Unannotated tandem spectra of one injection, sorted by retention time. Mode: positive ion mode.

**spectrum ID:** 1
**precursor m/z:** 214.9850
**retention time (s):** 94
m/z;I
198.144;9.5
172.081;9.5
160.093;9.5
157.126;15.9
156.112;21.2
135.102;6.9
133.062;6.9
132.076;6.9
115.093;5.8
115.088;7.7
114.091;100.0
113.106;60.0
101.041;10.1
86.063;5.8
83.086;6.4
72.084;20.0
72.049;17.9
60.044;6.4

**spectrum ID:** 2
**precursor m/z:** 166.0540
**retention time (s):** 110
m/z;I
133.098;5.6
121.087;16.7
121.066;8.3
120.082;100.0
120.058;5.1
118.065;6.9
113.046;5.3
107.068;5.8
103.054;48.2
102.053;6.5
93.070;9.0
91.054;26.5
84.962;69.3
84.957;32.9
84.938;4.9
77.040;17.8
77.033;7.6
65.037;4.9

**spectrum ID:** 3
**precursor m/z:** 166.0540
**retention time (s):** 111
m/z;I
135.039;8.9
133.019;6.2
124.079;6.8
121.103;8.2
121.084;5.5
120.079;63.9
118.076;11.2
110.027;5.9
109.069;9.8
106.060;5.5
103.058;100.0
95.060;5.2
91.055;10.5
88.953;17.1
84.961;85.9
80.053;5.5
77.042;24.9
77.036;7.7

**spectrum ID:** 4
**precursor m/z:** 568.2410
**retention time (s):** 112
m/z;I
551.257;100.0
550.242;47.7
522.141;24.3
407.195;15.9
406.195;28.8
404.194;20.5
388.195;27.3
323.054;29.6
262.174;15.2
253.124;15.2
245.163;53.0
244.156;22.7
226.153;21.2
208.131;16.7
178.125;22.7
125.024;15.2
119.962;18.2
110.057;15.2

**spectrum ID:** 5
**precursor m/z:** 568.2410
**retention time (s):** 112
m/z;I
551.250;23.3
550.264;25.6
550.242;72.2
533.254;54.5
488.141;45.6
461.370;33.3
461.095;23.3
458.103;27.8
416.104;26.7
406.206;41.1
379.989;21.1
334.077;21.1
326.082;100.0
244.165;56.7
244.144;27.8
226.149;25.6
208.133;32.2
100.117;26.7

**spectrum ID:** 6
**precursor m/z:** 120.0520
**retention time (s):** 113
m/z;I
118.070;6.1
117.060;4.8
105.061;4.6
104.063;3.9
103.055;65.1
102.054;5.2
102.046;15.6
102.036;4.3
101.137;4.1
93.070;5.0
91.056;60.7
77.046;20.2
77.038;100.0
74.017;5.6
65.039;5.9
60.990;4.3
60.986;3.9

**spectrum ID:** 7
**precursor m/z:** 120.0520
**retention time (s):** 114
m/z;I
118.064;2.3
117.060;2.4
117.055;2.3
106.064;2.8
104.066;8.0
104.059;2.8
103.059;30.9
103.054;93.4
102.051;27.7
94.079;2.3
92.061;3.8
91.054;56.5
78.048;12.9
77.048;25.9
77.038;100.0
61.007;2.3
60.987;2.4
51.021;2.4

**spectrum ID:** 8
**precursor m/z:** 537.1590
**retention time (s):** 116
m/z;I
518.320;65.7
440.752;51.4
409.421;54.3
395.110;57.1
392.769;54.3
381.132;77.1
379.166;68.6
373.089;100.0
365.088;68.6
342.012;71.4
301.063;62.9
262.148;54.3
229.127;57.1
215.139;60.0
206.119;57.1
190.114;57.1
152.049;57.1

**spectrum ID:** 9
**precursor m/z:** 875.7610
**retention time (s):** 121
m/z;I
868.383;32.9
829.139;31.7
785.705;36.7
781.037;62.1
723.219;43.1
723.202;76.5
661.994;34.2
635.160;31.3
632.676;44.3
509.151;40.5
493.110;36.7
488.125;38.0
407.114;100.0
398.092;39.3
307.105;39.3
245.115;44.3
223.943;32.9
163.069;62.1

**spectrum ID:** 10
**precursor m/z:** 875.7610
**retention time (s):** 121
m/z;I
815.271;45.6
806.369;55.9
739.119;45.6
722.700;55.9
713.182;35.3
657.719;42.6
632.671;38.2
632.195;70.6
587.158;35.3
569.158;42.6
471.237;51.5
385.081;35.3
326.090;63.2
326.072;100.0
307.101;98.5
173.043;63.2
163.064;86.8
127.036;66.2

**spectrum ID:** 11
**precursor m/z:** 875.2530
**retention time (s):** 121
m/z;I
875.246;100.0
859.338;5.2
856.350;4.3
723.203;4.7
722.504;3.9
722.222;4.7
713.201;6.0
712.168;4.5
651.163;4.5
647.131;3.9
646.349;4.7
594.201;4.7
569.650;8.4
569.131;5.4
548.863;6.7
479.132;14.9
453.237;4.3
326.073;4.8

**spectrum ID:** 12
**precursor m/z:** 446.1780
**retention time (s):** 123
m/z;I
367.156;8.8
347.148;11.5
306.094;14.2
305.088;100.0
297.089;8.8
275.080;10.9
263.026;9.1
245.063;30.6
244.152;10.9
238.036;7.0
195.110;7.3
194.100;14.8
153.969;7.0
153.041;7.3
134.059;8.8
126.096;16.1
108.060;6.4
81.039;8.8

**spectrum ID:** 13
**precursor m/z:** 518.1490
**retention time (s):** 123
m/z;I
518.146;6.6
456.175;6.3
455.124;7.8
411.120;24.5
411.102;21.0
311.061;6.3
304.063;7.8
284.091;6.1
273.089;7.8
262.170;100.0
262.157;20.7
257.007;9.2
244.172;7.2
244.155;53.1
230.134;11.0
229.013;25.1
130.054;6.9
118.085;6.3

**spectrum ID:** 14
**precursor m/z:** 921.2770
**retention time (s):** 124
m/z;I
921.286;100.0
877.454;5.6
843.260;3.0
771.185;2.7
756.235;3.8
640.616;6.4
615.190;3.8
560.162;4.3
535.857;2.7
534.266;2.9
417.127;2.7
262.172;3.8
127.040;2.9

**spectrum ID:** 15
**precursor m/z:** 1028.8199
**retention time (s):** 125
m/z;I
984.060;45.6
875.747;71.7
770.416;43.5
757.223;43.5
722.686;60.8
632.182;43.5
613.192;45.6
580.266;47.8
540.066;63.0
427.150;43.5
387.045;50.0
289.089;47.8
271.085;71.7
265.096;60.8
253.075;52.2
253.062;47.8
145.061;95.6
145.047;100.0

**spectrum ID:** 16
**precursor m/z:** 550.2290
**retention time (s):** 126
m/z;I
533.242;21.5
532.238;100.0
515.234;11.1
514.230;65.2
406.209;3.9
370.191;22.1
353.192;3.6
352.178;9.1
342.185;2.3
250.146;4.6

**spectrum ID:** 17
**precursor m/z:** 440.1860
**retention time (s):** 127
m/z;I
423.188;7.2
422.207;73.1
422.090;19.7
404.191;33.5
379.154;8.8
338.154;7.2
261.087;7.4
260.160;63.2
260.148;100.0
245.159;10.9
244.168;7.7
243.143;15.8
242.157;22.5
242.141;93.2
231.087;6.3
160.065;14.2
109.024;6.3
91.041;5.9

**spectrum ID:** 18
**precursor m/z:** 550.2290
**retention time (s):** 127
m/z;I
533.263;4.9
533.241;16.8
532.239;100.0
515.233;17.7
514.228;52.4
407.233;2.4
371.190;4.8
370.187;18.7
352.173;7.5
342.190;3.8
250.145;2.4
178.123;2.9

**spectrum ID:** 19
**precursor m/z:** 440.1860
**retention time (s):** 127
m/z;I
423.199;10.5
422.215;20.6
422.202;50.7
405.197;6.9
404.196;13.9
261.167;6.9
261.155;18.9
260.149;100.0
244.174;4.1
243.145;4.3
242.139;78.3
239.112;5.2
224.134;6.9
224.118;4.6
139.045;6.8
112.122;6.9
112.114;6.3
85.030;4.1

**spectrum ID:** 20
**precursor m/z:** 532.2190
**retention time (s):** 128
m/z;I
515.100;21.6
514.221;100.0
486.315;20.7
478.284;30.2
450.036;22.4
378.193;22.4
371.190;30.2
289.178;44.8
288.168;31.0
268.155;25.9
264.164;20.7
264.147;20.7
260.117;28.5
198.074;25.9
174.083;45.7
156.069;20.7
141.054;26.7
130.080;25.9

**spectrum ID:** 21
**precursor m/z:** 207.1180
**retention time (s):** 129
m/z;I
190.129;10.6
166.965;15.8
149.065;10.6
144.047;22.0
128.059;9.1
128.053;8.6
125.070;18.9
120.953;7.8
120.082;27.2
116.048;43.7
107.053;16.2
107.047;8.1
105.071;32.3
103.052;13.0
97.032;10.1
93.073;11.2
91.061;9.6
84.959;100.0

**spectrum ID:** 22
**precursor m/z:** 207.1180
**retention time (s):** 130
m/z;I
179.109;6.4
152.013;6.9
149.061;17.8
149.022;6.9
148.950;8.9
137.028;8.3
132.076;6.4
121.030;9.6
120.081;23.7
116.050;38.3
107.049;16.6
106.067;8.8
105.069;17.5
104.053;7.7
103.051;8.1
93.073;7.2
89.036;8.3
84.962;100.0

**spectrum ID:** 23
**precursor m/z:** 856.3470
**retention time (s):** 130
m/z;I
856.345;100.0
841.343;2.6
839.342;5.2
838.345;14.4
838.327;6.3
830.025;3.4
811.227;2.9
790.255;2.6
779.006;2.8
767.247;2.2
747.532;2.2
638.079;4.4
577.903;2.2
551.251;5.4
522.082;3.2
514.289;5.2
391.082;2.2
189.048;2.2

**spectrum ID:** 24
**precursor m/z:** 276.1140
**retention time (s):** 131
m/z;I
258.135;100.0
240.130;10.3
196.061;9.3
176.060;44.6
176.051;19.9
159.041;8.8
158.048;75.5
158.038;16.1
147.046;28.1
130.053;8.3
122.032;6.4
112.041;24.5
98.033;12.1
97.029;70.9
96.048;7.5
96.042;12.5
83.089;7.9
83.085;8.6

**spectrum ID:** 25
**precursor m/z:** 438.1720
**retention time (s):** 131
m/z;I
421.267;4.6
421.203;5.3
421.183;5.0
420.181;38.4
404.189;7.0
402.180;6.5
394.124;5.0
370.203;6.2
276.179;8.7
276.161;7.1
276.143;23.9
263.971;9.0
259.141;15.8
258.135;100.0
244.163;20.1
240.128;5.5
240.117;7.7
178.119;7.5

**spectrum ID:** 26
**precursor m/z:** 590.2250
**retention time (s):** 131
m/z;I
573.272;8.7
573.251;20.7
572.231;43.1
494.122;9.8
491.134;9.1
451.131;8.0
450.127;24.3
449.133;100.0
449.117;42.2
404.131;8.3
394.050;10.1
369.187;19.9
359.969;10.1
343.836;16.7
332.144;9.1
254.097;8.7
245.073;17.8
186.158;15.9

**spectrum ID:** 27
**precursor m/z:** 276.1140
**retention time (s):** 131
m/z;I
259.135;5.9
258.136;100.0
241.134;7.7
240.138;5.2
240.124;24.3
177.066;8.5
176.067;10.4
176.055;39.5
172.130;5.0
158.046;77.3
147.053;7.5
147.042;13.7
140.036;12.2
131.030;5.6
114.056;10.8
112.038;14.2
97.030;62.6
83.090;9.5

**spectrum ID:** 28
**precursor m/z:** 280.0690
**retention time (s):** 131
m/z;I
245.141;5.9
244.157;5.2
241.162;6.1
220.131;6.6
214.085;7.9
202.053;100.0
202.045;39.9
201.049;51.7
188.145;6.1
175.053;7.7
172.045;5.6
171.048;5.0
167.047;6.7
155.007;6.1
151.047;9.0
149.041;6.1
136.080;7.0
79.053;6.8

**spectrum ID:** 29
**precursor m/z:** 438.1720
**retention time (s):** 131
m/z;I
421.191;5.4
420.235;5.7
420.189;50.0
402.224;6.7
357.150;4.5
276.191;6.0
276.144;39.3
259.145;6.2
258.136;100.0
255.044;7.7
240.120;10.1
226.153;6.3
208.115;10.0
178.124;12.8
176.058;4.4
158.054;5.8
158.048;14.6
143.130;5.5

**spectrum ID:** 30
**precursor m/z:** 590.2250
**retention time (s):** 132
m/z;I
555.321;10.9
509.115;7.7
495.604;8.0
473.087;12.0
450.136;29.2
450.115;14.1
449.138;74.0
449.122;100.0
426.231;7.7
375.078;9.1
366.211;9.5
356.132;8.0
348.109;15.0
253.108;7.7
242.057;10.9
232.145;8.8
193.084;13.9
164.927;20.8

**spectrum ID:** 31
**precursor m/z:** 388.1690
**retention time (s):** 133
m/z;I
371.206;7.4
371.190;13.2
370.187;100.0
352.176;6.0
306.132;9.0
288.120;4.0
288.105;4.7
270.095;6.7
269.154;3.9
268.158;4.7
268.147;2.9
250.147;5.8
244.158;11.2
210.077;4.5
186.079;3.3
168.071;3.9
152.071;3.3
108.082;4.8

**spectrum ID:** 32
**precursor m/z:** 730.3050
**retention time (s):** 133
m/z;I
730.315;100.0
713.303;13.0
712.300;61.2
616.996;2.2
575.164;4.7
571.611;2.4
552.083;2.3
551.251;2.2
547.410;2.4
546.624;2.2
424.212;2.6
406.198;2.1
404.195;19.9
263.173;3.8
262.170;5.9
250.141;4.0
244.165;3.4
208.129;3.0

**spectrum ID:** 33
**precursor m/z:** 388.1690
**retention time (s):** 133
m/z;I
371.193;10.9
370.188;100.0
352.182;4.0
296.126;3.5
288.111;5.6
270.097;2.7
268.151;5.6
250.140;3.0
244.165;5.4
244.155;5.0
224.093;3.0
200.101;3.4
186.081;3.6
186.072;2.9
178.130;2.6
178.121;5.8
168.069;4.7
108.077;2.9

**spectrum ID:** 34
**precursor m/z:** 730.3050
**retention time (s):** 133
m/z;I
730.312;100.0
714.340;4.9
713.328;11.2
713.305;15.0
713.274;3.7
712.308;58.0
658.186;3.1
568.249;3.2
550.248;3.3
544.062;3.1
489.543;3.7
404.193;34.6
370.192;3.1
262.164;4.3
244.165;5.2
242.150;7.3
208.134;3.6
178.133;4.1

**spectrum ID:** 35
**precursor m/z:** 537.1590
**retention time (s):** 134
m/z;I
537.166;100.0
519.234;17.6
448.065;12.3
439.161;11.0
407.062;16.3
406.198;10.5
388.153;13.6
377.108;11.0
361.110;18.9
301.082;36.0
244.164;11.9
208.140;14.5
197.141;35.6
182.050;13.2
179.007;13.6
153.057;15.8
128.072;12.3
93.978;11.4

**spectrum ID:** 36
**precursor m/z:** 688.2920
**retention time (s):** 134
m/z;I
688.300;100.0
670.324;8.1
670.296;14.2
652.281;6.7
556.273;4.9
517.435;27.3
502.228;6.9
454.521;3.6
424.243;4.3
424.229;3.7
406.218;3.3
388.200;4.7
384.123;5.5
342.063;4.3
244.153;17.1
209.146;5.3
208.140;5.9
178.120;3.2

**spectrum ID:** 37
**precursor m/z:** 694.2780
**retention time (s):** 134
m/z;I
680.194;23.7
677.295;62.9
677.268;46.4
676.296;100.0
676.268;71.2
659.272;80.5
658.266;95.9
630.283;23.7
569.108;24.7
532.242;26.8
529.314;47.4
514.230;28.9
498.220;28.9
426.307;26.8
370.188;82.5
320.050;41.2
304.033;29.9
250.019;27.8

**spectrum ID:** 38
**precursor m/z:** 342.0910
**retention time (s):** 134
m/z;I
273.104;8.4
246.047;6.9
245.161;31.3
244.156;100.0
226.146;24.5
211.983;7.5
206.028;8.4
199.116;6.9
162.074;13.0
146.029;8.6
144.070;6.7
144.061;13.4
136.061;9.4
108.044;7.3
104.052;6.7
98.025;6.9
97.028;7.5
86.034;7.1

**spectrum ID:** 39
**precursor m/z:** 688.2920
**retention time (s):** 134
m/z;I
671.295;21.6
670.296;100.0
670.271;24.7
635.275;28.5
634.263;62.6
616.787;16.5
611.414;35.1
567.234;16.5
557.273;18.7
546.043;20.9
524.569;20.9
477.138;21.4
425.249;20.9
424.238;22.5
406.219;23.1
300.126;19.2
262.163;22.5
244.155;44.5

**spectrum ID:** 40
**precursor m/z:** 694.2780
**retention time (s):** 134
m/z;I
694.288;100.0
677.274;5.9
676.301;10.8
676.281;25.1
660.291;14.2
658.275;16.1
485.121;4.0
439.746;5.3
433.000;5.6
432.090;4.8
406.217;8.3
370.196;4.0
370.180;3.8
352.176;4.1
346.056;3.3
329.257;8.1
262.993;5.6
145.047;4.1

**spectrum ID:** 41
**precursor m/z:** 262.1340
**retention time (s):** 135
m/z;I
245.158;10.2
244.154;100.0
226.145;12.5
178.123;3.8
162.082;2.5
144.066;14.9
127.039;5.7
126.056;3.9
117.054;2.3
115.040;3.9
113.114;2.3
112.112;84.8
97.028;3.3
96.045;32.8
85.036;2.8
85.030;2.0
83.086;5.8
69.034;3.1

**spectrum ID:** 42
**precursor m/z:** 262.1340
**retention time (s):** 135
m/z;I
245.161;14.4
244.154;100.0
226.144;24.7
178.123;5.6
162.077;11.0
145.051;2.9
144.066;22.9
127.038;4.1
126.057;3.9
115.048;2.8
113.118;3.0
112.113;89.6
100.038;3.2
98.064;2.8
97.033;6.6
97.027;6.3
96.046;31.6
83.087;8.5

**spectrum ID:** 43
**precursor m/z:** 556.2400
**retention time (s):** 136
m/z;I
538.270;17.5
538.249;56.3
502.229;10.7
429.229;14.7
408.175;16.2
407.221;24.4
406.215;20.8
406.192;18.3
376.192;13.1
370.179;16.2
336.211;16.8
336.041;12.8
262.164;22.9
244.155;100.0
226.991;10.1
152.054;12.8
136.069;12.5
96.048;19.0

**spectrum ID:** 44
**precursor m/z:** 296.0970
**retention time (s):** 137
m/z;I
279.119;13.7
279.102;4.4
278.118;100.0
269.203;6.8
260.109;26.0
260.099;22.6
218.095;5.6
212.099;5.1
212.085;31.6
206.034;7.0
176.079;4.8
168.075;5.6
150.028;4.6
147.080;12.1
146.075;55.4
146.068;25.0
134.072;6.9
134.066;4.4

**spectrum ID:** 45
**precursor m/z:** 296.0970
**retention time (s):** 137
m/z;I
279.113;3.4
278.116;100.0
261.101;6.5
260.105;42.1
218.095;5.9
213.092;10.0
213.082;6.1
212.094;10.3
212.082;23.4
204.072;3.5
178.966;5.8
146.081;12.8
146.074;53.1
144.074;3.9
129.068;3.6
96.043;7.5
79.055;7.1
69.036;3.6

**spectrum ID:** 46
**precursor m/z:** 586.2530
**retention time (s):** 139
m/z;I
569.286;3.6
569.266;6.9
568.259;53.0
550.265;4.1
532.250;6.1
442.066;3.4
422.467;3.9
421.105;3.8
401.095;4.5
379.087;4.7
345.161;4.5
342.056;5.4
301.101;4.0
262.170;34.4
244.167;36.1
244.152;100.0
226.146;17.9
208.137;3.9

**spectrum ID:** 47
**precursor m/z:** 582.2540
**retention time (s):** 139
m/z;I
564.280;70.9
564.266;57.0
564.248;42.3
537.048;22.2
536.167;36.1
504.208;22.9
388.216;19.4
244.152;27.1
226.142;72.2
222.149;26.4
208.139;54.0
190.133;48.6
178.133;53.3
178.124;100.0
138.054;20.8
132.069;18.7
108.076;27.1
96.046;46.5

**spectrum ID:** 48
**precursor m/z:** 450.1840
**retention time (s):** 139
m/z;I
433.210;50.0
422.220;60.7
397.188;55.3
309.087;55.3
301.158;44.6
288.135;53.6
287.093;67.9
287.069;66.0
258.136;100.0
258.075;98.2
255.106;71.4
243.026;44.6
235.026;50.0
226.137;60.7
217.021;51.8
159.081;80.4
128.087;50.0
97.001;75.0

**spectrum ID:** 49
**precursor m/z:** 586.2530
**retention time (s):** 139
m/z;I
586.255;19.7
569.275;14.5
569.252;14.6
568.268;100.0
521.680;3.7
431.117;4.1
413.088;3.5
406.210;8.3
383.044;3.5
284.174;3.5
263.173;5.1
262.167;24.5
245.165;4.1
244.153;46.2
243.087;5.1
227.143;4.0
226.144;23.6
178.124;3.7

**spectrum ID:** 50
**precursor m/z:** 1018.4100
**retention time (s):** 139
m/z;I
1018.407;100.0
964.248;4.3
942.623;3.7
905.288;3.8
899.240;2.8
888.110;4.6
792.037;4.0
789.654;3.6
759.168;3.6
712.302;3.0
607.683;4.3
569.109;2.8
532.229;2.8
517.574;3.6
482.525;3.4
421.129;3.4
415.129;3.6
244.154;3.4

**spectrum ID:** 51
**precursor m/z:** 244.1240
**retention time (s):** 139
m/z;I
227.145;8.2
226.142;11.1
162.074;13.4
145.071;9.0
144.066;100.0
142.123;14.3
127.040;21.2
127.034;8.6
126.056;19.4
117.056;8.0
112.113;11.5
109.989;10.8
97.031;11.9
96.044;9.0
85.034;8.4
85.028;33.5
84.048;21.1
83.087;10.4

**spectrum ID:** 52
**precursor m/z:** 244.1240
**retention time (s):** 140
m/z;I
226.141;16.4
145.050;14.7
144.076;21.0
144.066;100.0
129.062;7.4
127.047;13.6
127.040;37.9
126.056;26.2
117.056;8.4
103.045;7.4
97.028;13.4
96.041;18.9
85.030;18.1
85.024;9.3
84.044;23.0
83.086;13.0
69.039;13.0
60.045;7.8

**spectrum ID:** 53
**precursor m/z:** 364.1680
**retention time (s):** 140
m/z;I
346.185;23.8
258.150;2.8
251.064;2.6
250.084;2.4
232.155;10.7
214.144;100.0
196.134;11.9
132.067;6.1
98.062;2.4

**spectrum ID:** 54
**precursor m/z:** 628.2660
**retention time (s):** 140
m/z;I
628.260;17.7
611.280;4.9
610.274;100.0
565.124;12.4
528.198;5.6
478.233;7.0
475.192;6.5
469.181;5.0
409.078;5.9
388.890;4.5
364.199;19.6
346.195;7.8
323.178;5.0
305.150;7.4
232.165;12.8
217.067;4.5
214.143;33.7
100.113;4.3

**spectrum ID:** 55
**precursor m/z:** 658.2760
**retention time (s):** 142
m/z;I
658.285;100.0
641.274;14.3
640.284;86.2
530.758;10.7
498.236;8.3
447.122;7.0
384.018;12.5
364.195;11.5
346.188;10.7
313.201;6.8
299.133;6.2
279.186;6.5
261.156;7.0
232.171;18.2
232.160;12.8
232.147;7.0
214.136;12.5
152.051;6.5

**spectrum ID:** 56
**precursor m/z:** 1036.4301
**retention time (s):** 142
m/z;I
1019.388;34.4
1018.440;20.1
1018.410;100.0
1017.260;15.9
970.407;61.2
835.097;29.3
781.184;16.8
780.850;25.2
776.686;24.3
765.214;22.6
714.774;19.3
710.267;20.1
637.741;36.9
404.202;23.2
395.063;19.3
370.188;15.1
249.128;16.8
159.067;45.3

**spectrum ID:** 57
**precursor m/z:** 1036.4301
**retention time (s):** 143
m/z;I
1018.411;100.0
1002.744;42.0
956.301;58.0
911.733;42.0
873.765;40.0
866.240;86.0
856.107;56.0
856.073;50.0
846.301;60.0
835.111;46.0
827.817;52.0
814.097;50.0
796.017;48.0
678.197;40.0
488.198;42.0
404.198;42.0
370.181;48.0
98.055;92.0

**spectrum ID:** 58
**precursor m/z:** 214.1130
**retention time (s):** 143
m/z;I
132.065;5.9
115.058;3.1
114.055;99.1
96.048;3.2
96.043;3.0
87.065;3.9
86.060;100.0
83.086;12.6
68.053;4.4
68.048;7.6
55.054;5.4

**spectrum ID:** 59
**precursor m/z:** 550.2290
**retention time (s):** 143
m/z;I
533.249;11.6
533.188;10.3
532.258;30.1
532.240;21.9
406.211;8.1
388.199;10.1
370.181;8.1
352.176;7.8
306.121;8.9
245.156;10.4
244.159;100.0
226.149;8.0
208.132;9.9
179.132;7.0
178.129;28.0
178.117;12.3
172.138;7.5
114.107;8.3

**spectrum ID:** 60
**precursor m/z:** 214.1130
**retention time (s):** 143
m/z;I
132.066;6.9
114.056;88.5
97.033;2.2
96.044;5.0
87.066;2.3
86.061;100.0
83.094;2.6
83.086;12.2
68.051;10.0
55.054;4.9

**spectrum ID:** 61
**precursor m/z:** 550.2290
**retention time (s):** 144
m/z;I
533.243;16.5
532.263;12.3
532.240;45.0
514.232;8.0
506.230;6.9
460.229;9.8
406.212;34.7
389.201;7.4
389.100;11.0
388.187;9.1
370.192;6.8
306.119;17.6
293.159;6.5
245.165;6.3
244.155;100.0
226.147;24.7
178.135;6.7
178.121;25.6

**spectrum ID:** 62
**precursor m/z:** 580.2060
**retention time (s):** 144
m/z;I
524.719;6.1
517.108;6.9
470.130;6.1
463.239;8.8
431.047;6.4
340.194;7.9
277.149;16.6
276.153;40.6
276.143;100.0
259.143;6.2
258.141;31.0
241.128;6.4
240.161;9.8
226.149;8.3
148.073;6.2
141.018;9.3
125.030;6.6
117.025;11.3

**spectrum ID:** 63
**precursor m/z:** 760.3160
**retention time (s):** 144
m/z;I
760.324;100.0
743.306;12.3
742.326;18.7
701.576;4.8
689.281;4.8
673.566;4.4
625.052;6.0
586.127;5.3
581.234;4.6
568.152;4.8
496.250;4.3
496.234;18.1
479.231;4.3
261.090;5.7
247.091;4.3
214.155;5.0
214.141;14.7
119.031;4.6

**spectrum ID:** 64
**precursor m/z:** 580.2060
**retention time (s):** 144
m/z;I
566.088;5.7
494.794;7.7
365.241;5.1
364.112;6.6
321.110;12.6
296.065;5.1
276.155;48.4
276.142;100.0
259.123;13.6
258.130;19.8
222.122;6.2
193.050;7.9
171.068;6.2
157.054;9.4
141.019;7.7
132.018;7.2
111.051;7.2
110.071;5.7

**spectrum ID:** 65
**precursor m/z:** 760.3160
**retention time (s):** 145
m/z;I
760.326;100.0
742.315;36.5
742.299;17.5
681.217;7.5
662.089;3.8
628.275;4.8
589.205;4.5
521.145;5.0
457.176;4.7
398.043;4.1
376.126;6.9
364.211;4.2
271.155;8.4
232.165;15.6
232.156;15.4
229.067;4.7
152.998;4.8
115.036;5.9

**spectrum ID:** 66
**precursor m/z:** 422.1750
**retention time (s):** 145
m/z;I
404.208;16.6
404.193;15.6
386.178;26.0
359.230;9.9
276.146;100.0
260.182;10.6
260.159;10.8
258.141;30.4
258.128;42.6
244.153;32.0
228.162;13.6
226.145;11.5
218.117;9.1
184.106;13.4
184.078;11.1
176.055;9.7
108.085;11.7
107.057;8.5

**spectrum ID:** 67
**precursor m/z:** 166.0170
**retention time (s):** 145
m/z;I
150.093;15.7
149.069;14.4
149.006;5.4
133.018;5.4
126.100;8.0
121.093;5.2
121.030;21.8
118.062;9.5
116.060;5.8
103.017;5.2
95.016;23.3
94.064;6.5
91.056;8.6
84.966;23.7
84.959;100.0
80.057;5.2
79.056;7.5
65.041;7.3

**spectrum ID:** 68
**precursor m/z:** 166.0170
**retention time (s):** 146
m/z;I
158.060;4.5
152.106;4.1
149.086;5.8
149.032;4.8
130.025;3.5
122.028;3.5
121.063;4.1
121.027;12.1
108.075;3.2
105.080;3.4
105.035;8.0
103.057;3.6
93.077;6.1
93.034;4.2
84.966;15.3
84.960;100.0
78.050;3.6
77.040;6.1

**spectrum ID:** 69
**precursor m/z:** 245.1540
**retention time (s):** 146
m/z;I
228.171;14.9
228.156;26.3
182.155;5.3
182.120;6.7
128.071;5.0
114.093;5.4
101.115;6.2
101.063;6.0
101.058;5.9
100.114;100.0
99.045;14.5
98.103;8.4
98.097;31.4
85.032;6.5
85.027;7.2
83.086;7.3
81.073;6.1
79.057;5.4

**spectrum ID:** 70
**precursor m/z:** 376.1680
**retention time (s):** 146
m/z;I
358.186;7.1
340.174;2.2
245.158;13.5
244.154;100.0
244.067;3.3
227.153;2.1
226.146;20.7
226.137;5.8
221.029;2.2
208.138;2.1
173.142;3.1
173.134;2.4
172.135;27.2
144.074;4.6
112.110;2.7
97.029;3.4
90.057;2.3

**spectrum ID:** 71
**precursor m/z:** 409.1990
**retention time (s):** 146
m/z;I
409.195;25.4
391.224;27.7
373.204;16.5
293.168;75.2
293.155;42.6
275.160;15.8
246.152;13.9
245.161;100.0
244.158;92.1
229.163;11.5
226.151;21.6
187.085;11.7
166.080;18.3
147.043;12.2
120.080;26.5
118.087;19.8
85.031;17.9
71.050;34.9

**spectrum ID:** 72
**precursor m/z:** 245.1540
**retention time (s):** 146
m/z;I
228.161;71.5
209.164;6.2
182.150;4.7
169.109;4.8
146.084;24.2
124.121;4.6
116.105;5.2
111.041;13.5
100.112;100.0
100.077;6.3
99.044;27.3
98.104;18.7
98.095;24.2
85.034;8.6
85.029;24.8
83.082;4.7
81.075;15.1
81.070;14.3

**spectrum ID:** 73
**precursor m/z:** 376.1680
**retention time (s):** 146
m/z;I
359.195;11.4
358.192;5.5
340.175;7.2
296.194;4.6
286.165;5.4
245.165;13.7
245.156;15.5
244.153;100.0
243.146;4.1
227.146;4.0
226.149;17.9
226.139;15.3
213.048;5.2
172.133;48.0
90.054;7.4
84.088;7.0
84.051;6.6
83.087;3.9

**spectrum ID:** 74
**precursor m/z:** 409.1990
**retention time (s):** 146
m/z;I
391.229;16.8
313.138;14.2
293.175;21.2
293.164;46.3
293.153;37.0
263.167;27.1
246.160;18.8
245.159;100.0
244.158;38.1
227.148;20.8
209.090;13.9
186.104;24.5
166.072;15.4
147.052;26.3
118.092;19.0
118.087;24.2
112.090;25.0
81.041;20.4

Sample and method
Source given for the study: cover crops
Preparation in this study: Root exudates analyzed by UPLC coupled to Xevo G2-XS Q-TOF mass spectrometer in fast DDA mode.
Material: root exudate
Dataset: CoverCrop RootExudates LCMS/MS DDA
Repository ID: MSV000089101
